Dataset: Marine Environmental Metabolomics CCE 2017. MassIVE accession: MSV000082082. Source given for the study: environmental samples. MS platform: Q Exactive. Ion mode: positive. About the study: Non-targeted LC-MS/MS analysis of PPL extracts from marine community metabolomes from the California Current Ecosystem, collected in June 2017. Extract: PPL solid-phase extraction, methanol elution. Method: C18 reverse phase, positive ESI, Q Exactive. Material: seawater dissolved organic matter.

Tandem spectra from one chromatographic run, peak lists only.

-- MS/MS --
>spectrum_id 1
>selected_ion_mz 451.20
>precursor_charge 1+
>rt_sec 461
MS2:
253.1230,153
299.1281,146
313.1432,231
359.1497,167
373.1649,242
401.1609,145
419.1308,153
419.1806,181
433.1867,169
451.2004,1000

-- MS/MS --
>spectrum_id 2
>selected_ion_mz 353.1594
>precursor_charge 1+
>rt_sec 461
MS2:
173.0965,93
215.1068,100
219.1015,85
233.1169,96
243.1019,72
261.1120,112
275.1280,131
293.1383,105
321.1335,116
353.1583,1000

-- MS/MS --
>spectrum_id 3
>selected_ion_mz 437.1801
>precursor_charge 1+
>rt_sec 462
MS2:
239.1074,89
257.1177,99
299.1280,119
313.1429,96
341.1742,84
345.1340,83
359.1491,114
377.1594,81
405.1520,159
437.1848,1000

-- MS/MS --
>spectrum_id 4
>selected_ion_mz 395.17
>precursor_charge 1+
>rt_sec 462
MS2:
215.1074,268
229.1229,251
257.1178,346
275.1283,215
285.1122,231
303.1228,266
317.1388,327
335.1503,219
363.1438,251
395.1694,1000

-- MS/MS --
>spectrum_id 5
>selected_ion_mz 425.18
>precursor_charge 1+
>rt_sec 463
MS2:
241.1231,787
245.1178,750
255.1029,685
273.1122,797
287.1273,1000
315.1225,997
329.1380,706
333.1345,848
347.1498,870
393.1533,819

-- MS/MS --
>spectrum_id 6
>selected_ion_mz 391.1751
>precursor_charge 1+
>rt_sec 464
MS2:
149.0236,1000
253.1228,136
271.0982,129
285.1484,127
313.1429,136
331.1173,122
331.1548,152
359.1503,149
373.1608,141
391.1750,864

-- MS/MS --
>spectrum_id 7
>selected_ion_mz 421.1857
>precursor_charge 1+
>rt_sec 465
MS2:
283.1331,168
311.1281,147
325.1429,146
329.1390,147
343.1549,184
361.1666,163
371.1483,144
389.1618,143
403.1708,164
421.1864,1000

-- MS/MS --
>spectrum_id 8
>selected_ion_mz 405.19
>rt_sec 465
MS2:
267.1382,185
281.1529,155
285.1485,149
299.1640,179
327.1223,155
327.1594,179
359.1863,169
373.1255,158
387.1806,217
405.1916,1000

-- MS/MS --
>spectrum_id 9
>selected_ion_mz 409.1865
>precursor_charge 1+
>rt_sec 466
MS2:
229.1228,514
257.1165,567
271.1330,700
299.1278,826
313.1435,580
317.1389,516
331.1548,687
359.1500,552
377.1615,558
409.1891,1000

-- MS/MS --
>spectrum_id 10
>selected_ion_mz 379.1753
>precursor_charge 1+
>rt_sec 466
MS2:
241.1226,380
255.1371,247
283.1331,273
287.1279,257
301.1429,341
319.1543,272
329.1381,340
347.1500,319
361.1648,260
379.1749,1000

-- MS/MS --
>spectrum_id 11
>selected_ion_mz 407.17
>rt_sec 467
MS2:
227.1072,106
241.1224,116
269.1173,132
287.1277,97
311.1643,96
329.1386,123
347.1494,127
375.1427,120
389.2027,100
407.1685,1000

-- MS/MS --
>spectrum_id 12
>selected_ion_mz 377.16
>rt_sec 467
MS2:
239.1076,116
257.1539,125
271.1336,137
299.1274,155
299.1639,171
317.1388,150
331.1566,137
331.1835,117
359.1864,240
377.1584,1000

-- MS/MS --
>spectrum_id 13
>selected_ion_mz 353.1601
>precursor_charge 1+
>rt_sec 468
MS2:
173.0963,382
187.1123,376
201.0910,392
215.1075,404
233.1183,437
261.1122,360
275.1281,425
293.1385,393
321.1332,349
353.1598,1000

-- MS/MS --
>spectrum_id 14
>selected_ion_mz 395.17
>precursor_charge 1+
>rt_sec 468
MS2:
173.0962,193
215.1074,198
229.1226,249
243.1019,244
257.1181,245
285.1117,223
303.1225,223
317.1385,304
363.1441,345
395.1725,1000

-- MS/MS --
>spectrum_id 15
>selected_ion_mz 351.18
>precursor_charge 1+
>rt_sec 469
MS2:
203.1069,620
213.0920,612
231.1021,654
273.1486,914
287.1639,636
291.1271,593
291.1542,603
319.1548,691
333.1698,1000
351.1799,980

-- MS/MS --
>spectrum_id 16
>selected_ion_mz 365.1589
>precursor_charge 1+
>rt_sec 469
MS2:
227.1072,179
245.1173,199
259.1325,184
273.1125,199
287.1278,214
287.1640,173
305.1381,221
333.1336,187
347.1864,183
365.1582,1000

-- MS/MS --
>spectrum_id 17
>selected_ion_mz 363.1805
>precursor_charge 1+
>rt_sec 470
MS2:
215.1072,326
257.1543,342
271.1322,315
285.1487,474
299.1642,387
317.1747,493
327.1588,325
331.1543,376
345.1705,566
363.1805,1000

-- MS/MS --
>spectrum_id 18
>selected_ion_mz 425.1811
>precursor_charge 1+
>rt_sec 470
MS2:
227.1080,795
241.1236,876
255.1014,758
259.1328,846
273.1121,928
287.1280,950
301.1428,759
315.1222,1000
333.1333,956
365.1604,822

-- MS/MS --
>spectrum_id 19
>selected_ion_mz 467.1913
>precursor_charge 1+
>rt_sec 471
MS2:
227.1074,114
269.1169,121
283.1322,142
311.1274,147
315.1230,123
329.1375,150
357.1334,179
389.1609,123
435.1626,236
467.1914,1000

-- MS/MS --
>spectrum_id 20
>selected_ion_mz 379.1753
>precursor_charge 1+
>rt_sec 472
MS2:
227.1076,202
241.1225,273
273.1487,241
287.1280,234
301.1431,380
319.1551,254
329.1384,215
347.1493,264
361.1648,245
379.1748,1000

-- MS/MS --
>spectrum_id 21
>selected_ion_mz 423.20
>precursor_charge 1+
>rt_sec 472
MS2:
243.1021,751
257.1172,801
285.1105,788
285.1475,845
299.1265,728
313.1414,1000
327.1579,836
345.1685,965
373.1667,807
391.1345,964

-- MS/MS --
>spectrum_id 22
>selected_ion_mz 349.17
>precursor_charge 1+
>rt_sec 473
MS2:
225.1283,591
229.1227,853
243.1380,783
257.1169,751
271.1326,1000
289.1438,879
303.1594,656
317.1390,763
331.1540,929
331.1906,679

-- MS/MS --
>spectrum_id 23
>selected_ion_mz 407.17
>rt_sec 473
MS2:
227.1077,115
241.1239,112
255.1391,105
269.1183,109
269.1519,111
329.1383,151
329.1746,111
375.1418,167
389.2028,107
407.1685,1000

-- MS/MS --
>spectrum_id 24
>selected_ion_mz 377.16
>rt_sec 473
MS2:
229.1220,118
257.1171,102
271.1328,132
299.1283,132
299.1640,134
317.1387,116
345.1391,108
345.1673,112
359.1863,167
377.1580,1000

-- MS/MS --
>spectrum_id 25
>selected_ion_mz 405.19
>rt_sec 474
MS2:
267.1372,198
285.1483,181
295.1326,203
299.1639,170
327.1599,273
345.1714,182
355.1581,174
373.1696,225
387.1794,215
405.1916,1000

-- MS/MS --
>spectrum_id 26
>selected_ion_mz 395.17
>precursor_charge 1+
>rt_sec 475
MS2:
215.1071,193
229.1225,244
243.1017,235
257.1176,281
271.1334,202
275.1277,190
303.1228,238
317.1385,281
363.1409,305
395.1693,1000

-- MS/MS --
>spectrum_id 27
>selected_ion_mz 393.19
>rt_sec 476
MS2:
241.1224,473
255.1383,550
283.1329,551
315.1587,643
343.1566,438
347.1865,754
361.1256,496
361.1666,545
375.1803,516
393.1923,1000

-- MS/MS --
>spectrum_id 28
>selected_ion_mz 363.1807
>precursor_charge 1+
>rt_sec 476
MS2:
243.1013,326
243.1380,348
257.1541,342
285.1482,549
299.1638,424
303.1587,369
317.1756,441
331.1547,450
345.1702,614
363.1805,1000

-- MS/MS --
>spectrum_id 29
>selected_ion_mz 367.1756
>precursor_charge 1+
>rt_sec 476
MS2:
187.1121,439
215.1065,435
229.1228,546
257.1168,400
271.1331,374
275.1278,483
289.1435,485
307.1541,419
335.1497,413
367.1750,1000

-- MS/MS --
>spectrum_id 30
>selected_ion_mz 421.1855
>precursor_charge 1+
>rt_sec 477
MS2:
269.1173,151
283.1328,202
311.1270,129
315.1588,142
329.1389,140
343.1544,187
371.1488,124
389.1607,183
403.1685,121
421.1854,1000

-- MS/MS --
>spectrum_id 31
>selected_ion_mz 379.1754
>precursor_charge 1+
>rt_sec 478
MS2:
199.1121,289
213.1279,374
227.1076,330
241.1227,354
259.1331,346
287.1280,402
301.1433,435
319.1543,419
347.1498,369
379.1750,1000

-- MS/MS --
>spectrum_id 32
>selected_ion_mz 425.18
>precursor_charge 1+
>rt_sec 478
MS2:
227.1080,256
241.1231,214
245.1176,250
273.1121,223
287.1282,277
315.1222,301
333.1328,288
347.1481,259
393.1541,436
425.1855,1000

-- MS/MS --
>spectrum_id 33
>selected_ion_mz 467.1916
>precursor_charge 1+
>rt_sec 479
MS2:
109.0651,106
241.1226,122
297.1114,129
311.1275,105
329.1380,141
357.1339,117
389.1613,114
435.1653,148
447.3471,135
467.1917,1000

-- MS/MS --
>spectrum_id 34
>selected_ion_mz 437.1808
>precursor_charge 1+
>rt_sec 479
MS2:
239.1077,108
257.1190,96
285.1136,85
299.1298,93
299.1657,82
317.1399,88
327.1617,80
359.1487,83
405.1529,121
437.1823,1000

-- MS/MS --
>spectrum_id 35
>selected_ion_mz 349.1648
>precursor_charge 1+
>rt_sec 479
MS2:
215.1076,240
229.1223,325
243.1385,268
257.1181,236
271.1331,332
289.1436,361
317.1398,244
331.1540,305
331.1917,282
349.1644,1000

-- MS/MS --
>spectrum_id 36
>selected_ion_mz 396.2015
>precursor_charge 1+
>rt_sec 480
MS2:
95.0857,672
145.1014,522
157.1015,321
173.0965,288
201.0912,455
217.1227,422
262.1437,857
276.1595,1000
294.1700,376
336.1814,905

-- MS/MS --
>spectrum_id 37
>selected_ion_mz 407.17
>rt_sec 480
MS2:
241.1239,91
269.1174,113
297.1116,83
301.1425,84
315.1230,105
315.1591,83
329.1377,130
329.1751,84
375.1423,130
407.1688,1000

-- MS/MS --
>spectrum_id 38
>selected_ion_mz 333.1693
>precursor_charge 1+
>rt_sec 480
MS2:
171.1173,198
213.1282,216
227.1435,279
255.1381,200
269.1534,207
273.1489,283
287.1641,321
301.1431,194
315.1588,346
333.1696,1000

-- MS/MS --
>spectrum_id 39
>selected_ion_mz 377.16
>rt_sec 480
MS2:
211.1124,129
229.1228,119
257.1170,136
271.1335,130
281.1542,118
299.1276,122
299.1644,167
317.1388,132
359.1866,182
377.1582,1000

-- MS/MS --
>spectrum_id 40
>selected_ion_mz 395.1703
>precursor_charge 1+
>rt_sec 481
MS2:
215.1074,208
229.1232,171
257.1193,248
285.1142,222
299.1663,182
303.1244,213
317.1405,277
317.1776,188
363.1462,242
395.1718,1000

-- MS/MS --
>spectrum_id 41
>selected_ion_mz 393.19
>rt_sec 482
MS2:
213.1275,488
227.1077,451
255.1379,555
283.1327,442
315.1589,683
333.1703,578
343.1553,469
361.1658,738
375.1803,568
393.1917,1000

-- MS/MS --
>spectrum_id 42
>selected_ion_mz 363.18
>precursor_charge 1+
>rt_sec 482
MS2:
183.1170,286
229.1224,294
257.1537,386
271.1689,389
285.1486,438
299.1638,389
303.1590,389
317.1752,403
345.1703,573
363.1803,1000

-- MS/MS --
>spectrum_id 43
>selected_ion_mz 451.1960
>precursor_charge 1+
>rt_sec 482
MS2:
253.1230,141
285.1125,138
299.1277,131
341.1388,164
359.1496,145
373.1640,155
401.1554,149
419.1736,181
433.1859,120
451.1984,1000

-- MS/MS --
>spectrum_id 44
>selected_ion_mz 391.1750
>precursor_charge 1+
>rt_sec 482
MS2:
149.0236,1000
167.0340,103
211.1118,114
253.1238,109
299.1280,129
313.1429,174
331.1541,155
359.1480,105
373.1623,127
391.1746,851

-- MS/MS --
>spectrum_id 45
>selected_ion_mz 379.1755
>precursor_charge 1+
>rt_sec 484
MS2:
199.1116,285
227.1071,271
241.1225,344
259.1339,295
273.1490,252
287.1280,294
301.1434,370
319.1551,242
347.1500,305
379.1749,1000

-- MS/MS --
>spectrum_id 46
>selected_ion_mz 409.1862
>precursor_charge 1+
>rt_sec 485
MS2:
229.1225,346
257.1172,336
271.1332,450
285.1486,313
299.1278,518
317.1385,396
331.1543,419
359.1495,340
377.1599,391
409.1880,1000

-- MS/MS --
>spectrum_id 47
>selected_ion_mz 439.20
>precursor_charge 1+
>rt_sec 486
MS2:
227.1080,406
241.1229,405
283.1329,549
287.1278,591
301.1438,492
329.1388,537
347.1517,471
361.1638,457
389.1608,483
439.2051,1000

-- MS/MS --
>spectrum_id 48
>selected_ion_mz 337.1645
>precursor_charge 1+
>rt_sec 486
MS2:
171.1169,290
217.1227,340
231.1386,292
245.1167,429
259.1324,424
273.1486,249
277.1435,303
305.1377,261
319.1544,300
337.1635,1000

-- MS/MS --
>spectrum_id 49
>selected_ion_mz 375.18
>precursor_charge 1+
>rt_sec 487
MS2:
237.1290,155
241.1223,167
255.1391,215
269.1534,234
297.1480,255
315.1590,237
329.1752,264
343.1540,180
357.1696,276
375.1797,1000

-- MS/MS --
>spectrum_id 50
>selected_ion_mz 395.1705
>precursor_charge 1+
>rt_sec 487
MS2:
201.0909,172
215.1065,228
229.1227,180
243.1014,193
257.1173,320
285.1134,225
303.1243,257
317.1393,239
363.1423,235
395.1708,1000

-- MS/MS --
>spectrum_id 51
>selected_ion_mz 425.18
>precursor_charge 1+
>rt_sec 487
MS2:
199.1119,612
245.1165,740
273.1118,814
287.1279,639
315.1219,782
315.1588,729
333.1332,1000
347.1493,671
375.1407,720
393.1546,756

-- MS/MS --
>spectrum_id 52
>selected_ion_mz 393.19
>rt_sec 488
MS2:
241.1232,412
255.1383,478
269.1535,400
273.1471,399
283.1325,442
297.1479,448
315.1591,643
343.1551,387
361.1660,452
393.1917,1000

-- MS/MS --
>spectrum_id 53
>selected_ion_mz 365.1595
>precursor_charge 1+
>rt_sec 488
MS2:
227.1067,207
245.1172,207
259.1322,161
273.1121,169
287.1278,210
287.1640,169
305.1382,187
333.1338,169
347.1861,230
365.1590,1000

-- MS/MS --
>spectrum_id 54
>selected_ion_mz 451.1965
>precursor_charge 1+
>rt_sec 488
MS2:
229.1227,685
285.1490,581
299.1270,635
313.1434,697
341.1383,589
373.1655,603
391.1751,651
401.1575,734
419.1714,1000
447.3475,699

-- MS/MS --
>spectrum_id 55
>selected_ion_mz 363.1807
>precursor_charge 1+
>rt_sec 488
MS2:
157.1017,251
257.1174,288
257.1537,368
285.1483,463
299.1642,324
303.1594,374
317.1743,302
331.1547,322
345.1704,476
363.1805,1000

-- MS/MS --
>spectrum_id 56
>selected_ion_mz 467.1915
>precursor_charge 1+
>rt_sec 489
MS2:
105.0701,86
241.1225,103
255.1011,88
269.1171,90
283.1331,88
297.1117,119
329.1376,86
357.1339,100
435.1636,94
467.1967,1000

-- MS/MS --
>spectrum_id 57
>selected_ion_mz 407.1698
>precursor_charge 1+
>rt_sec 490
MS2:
95.0492,124
119.0856,144
145.1012,167
157.1014,138
199.1122,163
227.1078,123
315.1219,125
329.1757,126
375.1417,149
407.1690,1000

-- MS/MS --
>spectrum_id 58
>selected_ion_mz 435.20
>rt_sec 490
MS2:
145.1014,488
283.1319,512
297.1484,850
311.1642,489
325.1437,835
343.1552,544
357.1703,643
385.1660,700
403.1271,585
403.1818,1000

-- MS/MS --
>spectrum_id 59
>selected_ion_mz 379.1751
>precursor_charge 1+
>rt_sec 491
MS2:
171.1171,195
199.1114,227
241.1232,263
259.1328,240
273.1484,219
287.1277,295
301.1430,349
319.1543,235
347.1498,288
379.1745,1000

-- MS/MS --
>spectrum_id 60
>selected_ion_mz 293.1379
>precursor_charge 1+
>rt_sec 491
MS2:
145.1016,429
173.0961,467
187.1125,400
201.0912,405
215.1074,621
233.1174,868
243.1019,532
261.1115,1000
275.1645,413
293.1385,971

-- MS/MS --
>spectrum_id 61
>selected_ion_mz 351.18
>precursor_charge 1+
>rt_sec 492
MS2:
203.1070,590
217.1235,560
231.1014,639
245.1163,578
245.1542,549
273.1489,965
287.1645,576
319.1552,810
333.1701,958
351.1809,1000

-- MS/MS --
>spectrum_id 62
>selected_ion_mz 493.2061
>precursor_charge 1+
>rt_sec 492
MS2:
107.0858,89
121.1013,74
175.0757,75
215.1065,87
295.1328,72
383.1481,72
401.1603,84
415.1750,95
461.1810,117
493.2086,1000

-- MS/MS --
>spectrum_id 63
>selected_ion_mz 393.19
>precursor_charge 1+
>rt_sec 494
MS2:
213.0923,312
255.1377,394
283.1327,383
301.1437,352
315.1591,501
333.1698,318
343.1554,377
361.1651,381
375.1808,374
393.1922,1000

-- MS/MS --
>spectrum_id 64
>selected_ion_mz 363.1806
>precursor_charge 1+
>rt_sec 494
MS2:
229.1230,292
257.1552,347
271.1336,309
285.1488,423
299.1642,326
303.1595,316
317.1750,324
331.1578,317
345.1700,392
363.1802,1000

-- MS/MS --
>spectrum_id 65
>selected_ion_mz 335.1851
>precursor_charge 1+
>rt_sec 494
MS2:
215.1074,152
229.1228,139
257.1537,141
271.1699,130
275.1280,187
289.1804,148
303.1230,137
303.1592,496
317.1751,159
335.1845,1000

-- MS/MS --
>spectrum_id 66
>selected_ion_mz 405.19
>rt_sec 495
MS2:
253.1230,126
267.1381,122
285.1484,128
313.1432,178
327.1594,214
341.1758,145
345.1713,132
373.1665,169
387.1790,182
405.1910,1000

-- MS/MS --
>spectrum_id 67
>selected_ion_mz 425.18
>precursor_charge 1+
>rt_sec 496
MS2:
245.1163,198
259.1330,179
273.1121,186
287.1280,175
301.1434,193
333.1335,204
347.1506,179
389.2060,245
393.1526,229
425.1851,1000

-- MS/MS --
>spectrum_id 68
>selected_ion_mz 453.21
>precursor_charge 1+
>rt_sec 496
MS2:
199.1106,703
227.1058,730
241.1210,699
269.1151,663
283.1308,861
343.1527,1000
361.1263,590
375.1794,915
421.1412,590
447.3434,628

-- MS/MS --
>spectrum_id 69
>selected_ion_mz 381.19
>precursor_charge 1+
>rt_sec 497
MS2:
215.1074,702
229.1229,814
243.1018,716
243.1377,898
271.1327,818
285.1481,721
289.1071,753
289.1434,978
303.1587,1000
363.1822,699

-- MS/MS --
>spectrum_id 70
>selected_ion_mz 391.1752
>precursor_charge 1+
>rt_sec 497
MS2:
149.0236,1000
167.0342,132
239.1068,96
271.1329,109
285.1494,105
299.1278,115
313.1429,139
359.1472,122
373.1619,114
391.1742,861

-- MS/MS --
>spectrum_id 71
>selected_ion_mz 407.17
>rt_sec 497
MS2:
227.1072,109
241.1237,86
283.1325,94
287.1274,103
297.1481,94
301.1429,90
329.1377,105
329.1750,128
375.1407,121
407.1681,1000

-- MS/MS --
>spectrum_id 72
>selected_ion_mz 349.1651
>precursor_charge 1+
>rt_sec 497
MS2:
229.1227,325
243.1385,327
257.1180,242
271.1333,362
289.1436,381
303.1584,285
317.1389,351
331.1538,251
331.1854,271
349.1638,1000

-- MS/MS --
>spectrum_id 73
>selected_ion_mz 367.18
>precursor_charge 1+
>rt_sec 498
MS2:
187.1124,539
201.0909,438
215.1074,469
229.1226,686
275.1280,642
289.1435,594
307.1543,411
317.1389,421
335.1487,509
367.1790,1000

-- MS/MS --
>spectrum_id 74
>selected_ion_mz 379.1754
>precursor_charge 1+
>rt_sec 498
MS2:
119.0855,189
171.1168,200
199.1120,216
241.1227,242
259.1333,241
287.1281,269
301.1432,284
319.1540,289
347.1494,249
379.1744,1000

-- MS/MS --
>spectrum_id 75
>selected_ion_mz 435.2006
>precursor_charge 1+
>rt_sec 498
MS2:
279.1377,145
283.1325,139
339.1600,138
343.1556,140
357.1703,175
399.1780,140
403.1362,146
403.1817,189
417.1884,171
435.2057,1000

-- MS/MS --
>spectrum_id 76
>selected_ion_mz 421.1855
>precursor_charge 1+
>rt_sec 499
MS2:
227.1075,94
283.1334,116
297.1486,91
301.1433,100
311.1273,102
329.1395,113
343.1550,140
361.1665,110
389.1607,151
421.1845,1000

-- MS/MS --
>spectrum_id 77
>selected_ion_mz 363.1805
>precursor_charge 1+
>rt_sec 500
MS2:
225.1271,284
239.1435,268
243.1380,315
257.1537,285
285.1484,419
303.1588,383
317.1747,274
331.1546,332
345.1707,400
363.1802,1000

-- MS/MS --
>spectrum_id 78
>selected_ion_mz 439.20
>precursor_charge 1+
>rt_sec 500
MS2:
227.1065,247
269.1181,260
283.1328,229
297.1129,201
301.1436,269
311.1276,213
329.1388,254
347.1494,314
407.1690,226
439.1979,1000

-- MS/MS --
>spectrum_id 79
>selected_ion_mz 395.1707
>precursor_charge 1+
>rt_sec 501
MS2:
215.1072,169
229.1228,150
257.1176,164
275.1276,151
285.1122,198
289.1436,152
303.1227,161
317.1389,191
363.1444,214
395.1704,1000

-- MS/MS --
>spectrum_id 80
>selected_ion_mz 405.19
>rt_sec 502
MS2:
119.0859,147
197.1331,162
239.1436,134
267.1383,207
299.1643,140
327.1588,220
345.1707,194
373.1655,239
387.1764,164
405.1909,1000

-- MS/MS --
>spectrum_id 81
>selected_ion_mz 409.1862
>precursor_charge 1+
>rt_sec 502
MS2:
229.1226,330
257.1180,348
271.1334,457
299.1273,397
317.1387,505
331.1541,464
349.1683,295
359.1497,322
377.1602,514
409.1880,1000

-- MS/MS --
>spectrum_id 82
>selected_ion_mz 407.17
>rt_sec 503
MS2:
241.1227,89
269.1190,109
269.1526,97
297.1115,84
315.1222,99
329.1375,89
329.1748,103
375.1398,103
389.1968,86
407.1680,1000

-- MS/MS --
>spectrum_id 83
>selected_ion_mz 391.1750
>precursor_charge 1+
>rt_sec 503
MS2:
149.0236,1000
167.0341,140
211.1127,90
243.1383,95
271.1331,120
299.1274,116
313.1432,134
331.1544,125
359.1488,128
391.1738,819

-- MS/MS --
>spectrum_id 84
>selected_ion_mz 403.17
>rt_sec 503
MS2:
107.0857,61
159.0810,58
269.1177,65
311.1268,69
325.1438,62
343.1539,64
357.2076,58
371.1478,81
385.2028,81
403.1738,1000

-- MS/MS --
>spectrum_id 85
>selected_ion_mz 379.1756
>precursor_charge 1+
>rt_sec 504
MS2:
199.1115,173
213.1278,169
241.1231,289
255.1384,180
259.1327,242
287.1275,236
301.1432,256
347.1499,242
361.1622,202
379.1746,1000

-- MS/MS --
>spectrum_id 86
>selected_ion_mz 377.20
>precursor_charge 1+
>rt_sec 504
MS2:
211.1126,347
285.1485,350
299.1639,551
317.1413,497
331.1907,426
341.1754,465
345.1332,398
359.1553,468
359.1874,425
377.1965,1000

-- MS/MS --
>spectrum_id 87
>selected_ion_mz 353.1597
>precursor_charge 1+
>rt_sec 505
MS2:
173.0965,404
201.0911,378
215.1071,467
233.1171,443
261.1125,375
275.1283,493
275.1636,386
293.1385,440
321.1329,371
353.1608,1000

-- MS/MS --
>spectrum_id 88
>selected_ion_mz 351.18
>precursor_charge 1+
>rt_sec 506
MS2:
217.1225,643
231.1380,717
235.1321,739
259.1324,737
273.1488,940
291.1230,606
291.1591,738
319.1538,822
333.1697,697
351.1805,1000

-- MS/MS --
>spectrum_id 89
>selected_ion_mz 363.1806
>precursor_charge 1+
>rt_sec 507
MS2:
143.0704,277
225.1274,372
229.1226,273
271.1332,299
285.1486,410
303.1591,447
317.1752,320
331.1540,297
345.1707,356
363.1800,1000

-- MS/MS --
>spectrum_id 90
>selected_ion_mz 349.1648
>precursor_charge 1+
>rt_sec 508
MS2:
187.1115,199
229.1227,257
243.1382,226
257.1172,251
271.1328,332
289.1438,276
317.1387,221
331.1541,267
331.1911,226
349.1638,1000

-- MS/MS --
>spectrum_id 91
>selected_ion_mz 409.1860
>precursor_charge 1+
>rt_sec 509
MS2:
229.1224,804
243.1378,592
257.1172,655
271.1331,817
285.1490,759
299.1278,810
303.1594,631
317.1393,834
331.1543,774
377.1600,1000

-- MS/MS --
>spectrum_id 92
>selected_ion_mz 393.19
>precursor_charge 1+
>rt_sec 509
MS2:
171.1170,315
241.1232,266
255.1387,499
283.1332,300
297.1483,278
301.1437,367
315.1591,452
343.1555,296
361.1656,422
393.1916,1000

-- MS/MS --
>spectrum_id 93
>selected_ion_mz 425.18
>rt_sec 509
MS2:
199.1123,694
227.1084,708
245.1173,631
273.1126,824
287.1281,1000
315.1229,728
315.1595,595
333.1338,654
365.1599,589
393.1504,798

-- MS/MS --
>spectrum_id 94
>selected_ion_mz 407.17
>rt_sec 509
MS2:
227.1070,99
255.1394,102
269.1173,96
269.1540,110
287.1271,95
315.1581,105
329.1742,128
375.1413,161
389.1997,95
407.1671,1000

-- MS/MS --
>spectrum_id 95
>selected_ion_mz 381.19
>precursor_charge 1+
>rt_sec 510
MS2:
173.0967,689
229.1225,848
243.1380,845
261.1120,726
271.1331,901
289.1439,637
303.1593,1000
331.1548,636
349.1667,723
381.1919,912

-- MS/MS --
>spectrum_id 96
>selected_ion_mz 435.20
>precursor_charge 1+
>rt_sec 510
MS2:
237.1281,147
241.1228,145
269.1538,151
283.1326,171
297.1484,234
315.1587,152
325.1432,187
357.1702,204
403.1780,255
435.2056,1000

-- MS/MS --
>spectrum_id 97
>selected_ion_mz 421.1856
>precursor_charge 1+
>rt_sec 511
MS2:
183.1171,85
255.1378,87
283.1323,111
301.1434,99
315.1588,85
343.1544,104
361.1673,102
371.1497,88
389.1575,145
421.1847,1000

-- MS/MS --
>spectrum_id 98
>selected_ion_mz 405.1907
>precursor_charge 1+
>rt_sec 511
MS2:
267.1373,190
271.1335,139
299.1647,171
313.1432,175
327.1591,193
345.1707,159
355.1541,144
373.1653,252
387.1796,178
405.1906,1000

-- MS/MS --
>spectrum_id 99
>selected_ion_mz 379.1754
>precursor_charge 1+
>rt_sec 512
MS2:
171.1175,219
199.1120,199
227.1075,202
241.1228,271
259.1332,260
287.1281,263
301.1432,295
319.1539,258
347.1493,261
379.1744,1000

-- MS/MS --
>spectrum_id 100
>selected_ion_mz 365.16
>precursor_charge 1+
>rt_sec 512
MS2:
217.1233,181
227.1068,224
245.1179,177
273.1120,186
287.1642,190
305.1378,196
333.1325,235
333.1706,184
347.1859,232
365.1582,1000
